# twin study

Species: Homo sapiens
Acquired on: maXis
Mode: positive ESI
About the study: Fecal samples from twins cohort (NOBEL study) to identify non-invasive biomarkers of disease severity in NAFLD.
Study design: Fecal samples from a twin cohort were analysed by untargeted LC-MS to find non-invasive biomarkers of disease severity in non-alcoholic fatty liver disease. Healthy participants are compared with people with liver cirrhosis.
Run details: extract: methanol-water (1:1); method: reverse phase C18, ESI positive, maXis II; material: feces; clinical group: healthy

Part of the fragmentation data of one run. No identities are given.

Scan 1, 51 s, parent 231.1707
m/z:
231.1715, 229.1195, 227.9783, 214.1034, 210.0955, 208.1217, 205.0910, 195.1389, 192.0642, 185.1894, 185.1609, 132.0999, 118.0833, 86.0963
Rel. Int.:
1.00, 0.09, 0.09, 0.11, 0.11, 0.16, 0.10, 0.09, 0.10, 0.09, 0.10, 0.10, 0.10, 0.13

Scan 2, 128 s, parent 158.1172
m/z:
158.1189, 143.0003, 141.1066, 141.0950, 137.0449, 136.0466, 131.0837, 128.9519, 125.0029, 114.0609, 107.0434, 97.0623, 74.9277
Rel. Int.:
1.00, 0.07, 0.08, 0.08, 0.08, 0.03, 0.04, 0.09, 0.08, 0.07, 0.07, 0.11, 0.05

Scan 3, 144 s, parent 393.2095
m/z:
393.2084, 375.1333, 355.1562, 347.1618, 330.1565, 251.1190, 237.1273, 190.0906, 164.0745, 149.0968, 148.0787, 130.0843, 120.0776, 86.0947
Rel. Int.:
1.00, 0.10, 0.11, 0.10, 0.17, 0.15, 0.10, 0.14, 0.10, 0.11, 0.12, 0.14, 0.10, 0.09

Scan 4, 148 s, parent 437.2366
m/z:
437.2407, 435.3002, 435.2209, 359.2035, 267.0997, 266.1244, 260.0337, 251.0655, 226.0120, 211.1164, 161.0591, 160.0595, 116.0706, 110.0658
Rel. Int.:
1.00, 0.11, 0.11, 0.12, 0.14, 0.11, 0.11, 0.14, 0.13, 0.12, 0.13, 0.10, 0.11, 0.14

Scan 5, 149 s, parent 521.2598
m/z:
521.2585, 519.2256, 469.1157, 466.1313, 433.7017, 333.0612, 327.0902, 291.0856, 290.1163, 211.0927, 210.0923, 147.1139, 125.0448, 86.0946
Rel. Int.:
1.00, 0.03, 0.03, 0.04, 0.04, 0.03, 0.03, 0.03, 0.03, 0.04, 0.03, 0.03, 0.03, 0.04

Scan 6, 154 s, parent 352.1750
m/z:
352.1789, 330.1596, 307.1097, 253.0545, 207.0530, 163.0278, 152.0617, 148.0494, 145.0209, 133.0872, 89.0583, 86.0974, 82.0608, 81.0287
Rel. Int.:
1.00, 0.14, 0.23, 0.13, 0.17, 0.21, 0.13, 0.13, 0.13, 0.29, 0.23, 0.15, 0.15, 0.12

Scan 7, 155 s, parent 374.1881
m/z:
374.1912, 349.1847, 307.1083, 289.1367, 289.0914, 281.1868, 263.0854, 261.1353, 250.0838, 219.1199, 187.1501, 159.0839, 92.0150, 89.0584
Rel. Int.:
1.00, 0.10, 0.07, 0.05, 0.04, 0.04, 0.05, 0.04, 0.04, 0.04, 0.04, 0.04, 0.04, 0.10

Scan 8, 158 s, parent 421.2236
m/z:
421.2233, 419.2213, 418.7154, 418.2146, 361.1849, 181.0355, 177.1069, 173.0769, 166.0877, 145.0177, 133.0866, 107.0720, 90.0607, 89.0579
Rel. Int.:
1.00, 0.09, 0.16, 0.03, 0.01, 0.02, 0.02, 0.02, 0.02, 0.02, 0.05, 0.02, 0.02, 0.10

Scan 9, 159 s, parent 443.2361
m/z:
443.2353, 441.2398, 440.7296, 440.2256, 437.2407, 405.2100, 393.2104, 361.1785, 349.1831, 166.0884, 145.0873, 144.0771, 133.0854, 89.0590
Rel. Int.:
1.00, 0.04, 0.12, 0.05, 0.02, 0.03, 0.03, 0.02, 0.04, 0.02, 0.02, 0.02, 0.04, 0.06

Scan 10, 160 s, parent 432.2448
m/z:
405.2142, 393.2108, 361.1714, 349.1802, 327.2073, 305.1543, 287.1477, 265.1649, 221.1405, 177.1115, 145.0843, 133.0859, 101.0589, 89.0576
Rel. Int.:
0.09, 0.09, 0.10, 0.22, 0.06, 0.17, 0.07, 0.07, 0.09, 0.18, 0.09, 0.42, 0.13, 1.00

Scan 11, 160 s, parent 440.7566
m/z:
405.2032, 361.1841, 251.0748, 221.1426, 178.1161, 177.1121, 145.0865, 139.0830, 133.0854, 124.0790, 102.0673, 101.0595, 99.0431, 89.0585
Rel. Int.:
0.06, 0.10, 0.10, 0.06, 0.08, 0.22, 0.13, 0.06, 0.60, 0.13, 0.07, 0.13, 0.07, 1.00

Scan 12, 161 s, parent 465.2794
m/z:
462.7429, 462.2423, 393.2088, 327.2027, 221.1430, 207.0563, 177.1122, 175.0966, 172.0865, 151.0928, 134.0875, 133.0854, 89.0584, 87.0420
Rel. Int.:
0.13, 0.13, 0.08, 0.07, 0.06, 0.07, 0.22, 0.06, 0.07, 0.07, 0.10, 0.69, 1.00, 0.09

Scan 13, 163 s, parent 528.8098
m/z:
493.2620, 438.2490, 422.1602, 385.1480, 349.1841, 207.0530, 194.1039, 177.1113, 166.0907, 163.0353, 145.0187, 133.0871, 89.0585, 87.0455
Rel. Int.:
0.16, 0.12, 0.12, 0.13, 0.20, 0.17, 0.13, 0.50, 0.15, 0.12, 0.26, 0.77, 1.00, 0.20

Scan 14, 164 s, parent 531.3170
m/z:
529.2886, 528.7831, 528.2780, 525.2866, 305.1600, 221.1403, 177.1121, 166.0895, 155.1000, 145.0870, 134.0838, 133.0852, 89.0587, 87.0416
Rel. Int.:
0.12, 0.20, 0.52, 0.10, 0.08, 0.12, 0.34, 0.08, 0.13, 0.10, 0.08, 0.93, 1.00, 0.09

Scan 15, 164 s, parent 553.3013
m/z:
553.3015, 551.2935, 550.7911, 550.2950, 537.2906, 531.7840, 437.2365, 305.1532, 203.1007, 188.1018, 177.1125, 133.0838, 130.0855, 89.0589
Rel. Int.:
1.00, 0.05, 0.11, 0.23, 0.05, 0.05, 0.04, 0.05, 0.04, 0.06, 0.12, 0.25, 0.05, 0.36

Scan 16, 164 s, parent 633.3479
m/z:
631.3392, 630.8383, 630.3310, 287.1517, 239.1492, 221.1379, 199.0981, 177.1143, 177.0755, 133.0843, 113.0590, 107.0730, 89.0585, 87.0425
Rel. Int.:
0.24, 0.30, 0.52, 0.18, 0.26, 0.25, 0.18, 0.35, 0.20, 1.00, 0.18, 0.25, 0.94, 0.26

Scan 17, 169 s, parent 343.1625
m/z:
343.1616, 341.1474, 339.1405, 316.1720, 305.1208, 274.1501, 266.0859, 233.0313, 217.0731, 215.0854, 169.0896, 124.0404, 107.0509, 90.0538
Rel. Int.:
1.00, 0.12, 0.10, 0.08, 0.08, 0.08, 0.10, 0.08, 0.16, 0.10, 0.08, 0.12, 0.12, 0.08

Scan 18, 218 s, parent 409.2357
m/z:
409.2374, 405.1891, 397.7203, 370.2474, 364.0127, 347.1275, 316.8721, 313.2141, 308.0767, 299.7284, 223.1706, 221.1585, 209.0733, 205.1015
Rel. Int.:
1.00, 0.05, 0.11, 0.11, 0.07, 0.08, 0.05, 0.07, 0.08, 0.16, 0.09, 0.08, 0.07, 0.10

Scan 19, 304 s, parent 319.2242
m/z:
319.2261, 317.3320, 317.2070, 311.1892, 306.6803, 299.1628, 295.1984, 288.6835, 280.0690, 273.8938, 273.1524, 257.2477, 178.8973, 131.9716
Rel. Int.:
1.00, 0.11, 0.20, 0.08, 0.04, 0.09, 0.10, 0.07, 0.09, 0.04, 0.11, 0.07, 0.04, 0.05

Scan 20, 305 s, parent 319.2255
m/z:
319.2237, 317.2151, 317.1732, 302.9739, 293.1408, 285.1455, 265.1217, 232.1427, 219.1317, 207.1371, 147.0021, 136.0580, 134.0125, 101.0658
Rel. Int.:
1.00, 0.12, 0.04, 0.05, 0.04, 0.05, 0.07, 0.04, 0.10, 0.05, 0.06, 0.04, 0.04, 0.10

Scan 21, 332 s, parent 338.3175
m/z:
338.3179, 336.3042, 269.3034, 268.3012, 254.2865
Rel. Int.:
1.00, 0.01, 0.03, 0.18, 0.01

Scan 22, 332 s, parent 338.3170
m/z:
338.3173, 336.3016, 269.3036, 268.2998
Rel. Int.:
1.00, 0.01, 0.03, 0.27

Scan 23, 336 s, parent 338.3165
m/z:
338.3157, 336.3372, 336.2994, 270.2997, 269.3038, 268.3015, 268.0995, 255.2987, 254.2853, 223.2078, 220.0471, 212.9793, 140.0840, 139.0716
Rel. Int.:
0.80, 0.03, 0.41, 0.03, 0.12, 1.00, 0.04, 0.03, 0.04, 0.03, 0.03, 0.03, 0.02, 0.09

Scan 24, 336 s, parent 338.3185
m/z:
338.3180, 336.3006, 270.3034, 269.3056, 268.3366, 268.3017, 267.2697, 266.2870, 247.1608, 246.0303, 219.0332, 139.1370, 139.0742, 113.0788
Rel. Int.:
1.00, 0.35, 0.01, 0.05, 0.01, 0.34, 0.02, 0.01, 0.01, 0.01, 0.01, 0.01, 0.01, 0.01

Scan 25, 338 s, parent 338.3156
m/z:
338.3169, 336.3657, 336.3027, 326.2857, 308.3027, 296.1405, 294.7174, 268.3001, 268.2437, 221.1847, 185.9670, 139.0744, 127.0712, 124.0532
Rel. Int.:
1.00, 0.02, 0.59, 0.02, 0.02, 0.01, 0.02, 0.22, 0.01, 0.01, 0.02, 0.02, 0.01, 0.04

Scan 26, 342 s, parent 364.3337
m/z:
364.3334, 322.2447, 321.2366, 295.3535, 295.3156, 295.2876, 294.3156, 293.2243, 238.1899, 234.0030, 140.1136, 126.0420, 96.0891, 89.0564
Rel. Int.:
1.00, 0.02, 0.03, 0.04, 0.10, 0.02, 0.49, 0.02, 0.02, 0.02, 0.03, 0.03, 0.03, 0.04

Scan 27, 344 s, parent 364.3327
m/z:
364.3341, 362.3199, 347.8704, 336.3295, 313.2827, 295.3253, 294.3162, 234.1279, 220.9709, 212.0404, 211.9552, 195.1260, 145.0277, 95.0835
Rel. Int.:
1.00, 0.09, 0.01, 0.01, 0.01, 0.03, 0.25, 0.01, 0.01, 0.01, 0.01, 0.02, 0.01, 0.01

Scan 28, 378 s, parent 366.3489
m/z:
366.3485, 364.3276, 364.2812, 348.8354, 340.2185, 339.1206, 326.1709, 298.3362, 297.3394, 296.3300, 203.1845, 161.1332, 118.0669, 101.0672
Rel. Int.:
1.00, 0.02, 0.03, 0.01, 0.01, 0.01, 0.01, 0.01, 0.04, 0.11, 0.01, 0.01, 0.01, 0.01

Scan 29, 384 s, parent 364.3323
m/z:
364.3323, 322.3084, 297.3285, 297.3100, 296.3307, 294.3115, 267.9184, 203.0487, 160.9803, 158.9655, 152.0847, 139.0716, 126.0629, 97.0592
Rel. Int.:
1.00, 0.05, 0.07, 0.06, 0.32, 0.11, 0.04, 0.07, 0.05, 0.04, 0.05, 0.09, 0.06, 0.06

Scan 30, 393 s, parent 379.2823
m/z:
379.2791, 339.1688, 337.2055, 295.0523, 275.2028, 242.0569, 157.0145, 142.9772, 129.0474
Rel. Int.:
1.00, 0.11, 0.08, 0.06, 0.07, 0.09, 0.05, 0.05, 0.07

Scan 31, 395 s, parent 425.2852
m/z:
425.2871, 423.3257, 422.0339, 280.0479, 228.1792, 228.0007, 227.1827, 207.1147, 183.0783, 168.0804, 161.1329, 159.1501, 144.0882, 123.0789
Rel. Int.:
1.00, 0.16, 0.06, 0.08, 0.08, 0.07, 0.08, 0.08, 0.09, 0.07, 0.06, 0.09, 0.08, 0.18

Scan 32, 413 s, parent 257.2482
m/z:
257.2488, 237.2218, 219.2088, 173.1515, 159.1388, 149.1286, 117.0915, 109.1017, 107.0728, 103.0757, 89.0598, 85.1028, 84.0886, 83.0491
Rel. Int.:
1.00, 0.03, 0.03, 0.02, 0.03, 0.02, 0.02, 0.03, 0.03, 0.02, 0.03, 0.02, 0.02, 0.02

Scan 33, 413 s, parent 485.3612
m/z:
485.3592, 483.4248, 483.3858, 482.4385, 335.2021, 330.1384, 281.1333, 276.9669, 240.0544, 238.1106, 227.1816, 196.0674, 161.1310, 90.9793
Rel. Int.:
1.00, 0.05, 0.06, 0.04, 0.03, 0.04, 0.04, 0.04, 0.05, 0.05, 0.05, 0.04, 0.05, 0.03

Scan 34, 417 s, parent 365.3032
m/z:
365.3014, 363.2892, 363.1817, 351.7579, 342.2519, 337.1664, 291.0870, 270.8857, 267.1215, 225.0608, 208.1742, 199.9988, 184.9864, 162.9110
Rel. Int.:
1.00, 0.17, 0.02, 0.03, 0.02, 0.02, 0.02, 0.02, 0.02, 0.02, 0.02, 0.02, 0.02, 0.02

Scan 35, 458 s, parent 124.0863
m/z:
124.0855, 123.0947, 123.0551
Rel. Int.:
1.00, 0.08, 0.11

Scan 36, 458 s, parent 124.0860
m/z:
124.0870, 124.0367, 123.0809
Rel. Int.:
1.00, 0.29, 0.11

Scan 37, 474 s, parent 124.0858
m/z:
124.0864, 105.9323
Rel. Int.:
1.00, 0.06

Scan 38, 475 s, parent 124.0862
m/z:
124.0871, 83.0599
Rel. Int.:
1.00, 0.11

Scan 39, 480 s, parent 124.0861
m/z:
124.0862, 107.0551
Rel. Int.:
1.00, 0.11

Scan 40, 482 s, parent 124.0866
m/z:
124.0861, 124.0535, 124.0329, 123.0909
Rel. Int.:
1.00, 0.04, 0.03, 0.12

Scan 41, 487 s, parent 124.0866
m/z:
124.0861, 124.0345, 123.9720, 123.0905
Rel. Int.:
1.00, 0.06, 0.09, 0.11

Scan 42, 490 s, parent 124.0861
m/z:
124.0868, 99.5110
Rel. Int.:
1.00, 0.06

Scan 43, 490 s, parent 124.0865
m/z:
124.0868, 124.0636, 124.0348, 123.9635, 123.0894
Rel. Int.:
1.00, 0.06, 0.03, 0.03, 0.23

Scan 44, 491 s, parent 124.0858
m/z:
124.0865, 107.0577, 97.0073, 83.0565
Rel. Int.:
1.00, 0.03, 0.04, 0.04

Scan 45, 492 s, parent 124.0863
m/z:
124.0861, 83.0623
Rel. Int.:
1.00, 0.12

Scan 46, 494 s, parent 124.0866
m/z:
124.0849, 84.0533, 83.0611, 83.0423
Rel. Int.:
1.00, 0.11, 0.13, 0.07

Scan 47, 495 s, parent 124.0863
m/z:
124.0864, 83.0591
Rel. Int.:
1.00, 0.03

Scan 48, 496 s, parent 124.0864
m/z:
124.0873, 83.0578
Rel. Int.:
1.00, 0.15

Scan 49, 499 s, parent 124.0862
m/z:
124.0857, 83.0600
Rel. Int.:
1.00, 0.05

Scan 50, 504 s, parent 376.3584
m/z:
376.3578, 292.2614, 279.2827, 233.1823, 213.1203, 166.1238, 154.1218, 140.1038, 138.0867, 137.0691, 112.0717, 99.0771, 81.0671, 80.9458
Rel. Int.:
1.00, 0.08, 0.07, 0.07, 0.06, 0.10, 0.08, 0.08, 0.18, 0.08, 0.08, 0.12, 0.09, 0.09

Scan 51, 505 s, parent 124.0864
m/z:
124.0867, 124.0364, 123.9408, 123.0818
Rel. Int.:
1.00, 0.12, 0.04, 0.05

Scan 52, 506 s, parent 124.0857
m/z:
124.0864, 83.0583, 83.0227, 80.0529
Rel. Int.:
1.00, 0.11, 0.04, 0.05

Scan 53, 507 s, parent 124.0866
m/z:
124.0869, 83.0601
Rel. Int.:
1.00, 0.11

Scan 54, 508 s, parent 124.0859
m/z:
124.0865, 83.0574
Rel. Int.:
1.00, 0.07

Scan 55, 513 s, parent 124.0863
m/z:
124.0858, 83.0593
Rel. Int.:
1.00, 0.04

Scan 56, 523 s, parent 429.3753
m/z:
429.3748, 427.3113, 401.3478, 303.2358, 289.2230, 233.1566, 219.1456, 205.1217, 193.2021, 165.0914, 163.1092, 159.1175, 149.1308, 149.1017
Rel. Int.:
1.00, 0.06, 0.04, 0.05, 0.04, 0.05, 0.03, 0.05, 0.03, 0.33, 0.04, 0.03, 0.03, 0.04

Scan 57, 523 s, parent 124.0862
m/z:
124.0871, 83.0595
Rel. Int.:
1.00, 0.02

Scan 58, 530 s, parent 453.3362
m/z:
453.3366, 205.0487, 188.0413, 187.0371
Rel. Int.:
1.00, 0.05, 0.08, 0.98

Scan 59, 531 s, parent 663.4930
m/z:
663.4972, 646.4886, 577.4684, 576.4651, 575.4844, 558.4453, 423.2717, 421.2694, 420.7167, 403.2542, 359.2667, 347.2460, 334.2401, 311.3006
Rel. Int.:
1.00, 0.06, 0.06, 0.13, 0.03, 0.03, 0.03, 0.19, 0.03, 0.06, 0.03, 0.03, 0.08, 0.03

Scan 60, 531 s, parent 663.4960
m/z:
663.4977, 625.5551, 576.4622, 422.2757, 421.2686, 403.2630, 334.2488, 331.2610, 311.2966, 284.2833, 283.2655, 231.1330, 193.0816, 128.0288
Rel. Int.:
1.00, 0.03, 0.16, 0.09, 0.19, 0.04, 0.07, 0.04, 0.04, 0.03, 0.06, 0.04, 0.04, 0.08

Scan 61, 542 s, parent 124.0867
m/z:
124.0863, 84.0546
Rel. Int.:
1.00, 0.04

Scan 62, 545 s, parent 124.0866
m/z:
124.0867, 84.0455
Rel. Int.:
1.00, 0.05

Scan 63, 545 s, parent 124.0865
m/z:
124.0867, 83.0570
Rel. Int.:
1.00, 0.03

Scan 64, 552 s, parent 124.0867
m/z:
124.0859, 83.0594
Rel. Int.:
1.00, 0.02

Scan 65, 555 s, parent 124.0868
m/z:
124.0853, 124.0393, 123.1188, 123.0915
Rel. Int.:
1.00, 0.15, 0.05, 0.17

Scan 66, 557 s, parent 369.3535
m/z:
369.3533, 259.2411, 243.2082, 233.2256, 201.1646, 189.1648, 179.1805, 175.1486, 161.1328, 147.1153, 135.1158, 109.1010, 105.0688, 81.0693
Rel. Int.:
1.00, 0.04, 0.05, 0.04, 0.03, 0.04, 0.04, 0.07, 0.13, 0.08, 0.03, 0.05, 0.03, 0.05

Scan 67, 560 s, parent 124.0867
m/z:
124.0880, 84.0540, 82.0593
Rel. Int.:
1.00, 0.03, 0.02

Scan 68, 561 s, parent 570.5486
m/z:
570.5500, 553.5425, 552.6031, 552.5317, 534.5292, 285.2941, 284.2960, 267.2935, 266.2857, 254.2892, 123.0421, 95.0876, 83.0853, 81.0682
Rel. Int.:
0.71, 0.39, 0.14, 1.00, 0.29, 0.13, 0.76, 0.19, 0.35, 0.21, 0.12, 0.13, 0.14, 0.15

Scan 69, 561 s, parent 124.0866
m/z:
124.0871, 107.0561
Rel. Int.:
1.00, 0.06

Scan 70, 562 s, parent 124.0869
m/z:
124.0863, 83.0602
Rel. Int.:
1.00, 0.10

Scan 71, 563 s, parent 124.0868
m/z:
124.0868, 108.0649
Rel. Int.:
1.00, 0.02

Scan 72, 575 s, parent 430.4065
m/z:
430.4034, 272.2390, 161.1307, 159.1151, 138.1062, 133.1117, 124.0776, 121.1018, 121.0640, 111.1155, 109.1100, 101.0690, 96.0829, 85.0978
Rel. Int.:
1.00, 0.06, 0.06, 0.08, 0.07, 0.10, 0.07, 0.07, 0.08, 0.09, 0.12, 0.06, 0.08, 0.06

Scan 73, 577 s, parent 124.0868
m/z:
124.0878, 107.0610
Rel. Int.:
1.00, 0.05

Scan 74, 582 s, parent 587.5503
m/z:
587.5528, 585.5992, 585.5161, 584.5654, 584.5190, 566.5651, 554.5850, 468.4375, 316.3551, 305.2445, 257.2597, 197.2247, 119.0901, 117.0607
Rel. Int.:
1.00, 0.01, 0.01, 0.01, 0.01, 0.01, 0.01, 0.01, 0.01, 0.01, 0.01, 0.01, 0.01, 0.01

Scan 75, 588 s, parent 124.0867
m/z:
124.0865, 107.0607
Rel. Int.:
1.00, 0.03

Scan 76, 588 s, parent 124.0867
m/z:
124.0868, 124.0394, 123.9636, 123.0901
Rel. Int.:
1.00, 0.05, 0.06, 0.18

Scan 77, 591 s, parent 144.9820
m/z:
144.9813, 123.9618, 121.9658, 121.9416
Rel. Int.:
0.31, 0.26, 1.00, 0.03

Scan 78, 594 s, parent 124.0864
m/z:
124.1153, 124.0867, 124.0368, 123.9545, 123.8394, 123.0913
Rel. Int.:
0.04, 1.00, 0.10, 0.02, 0.02, 0.16
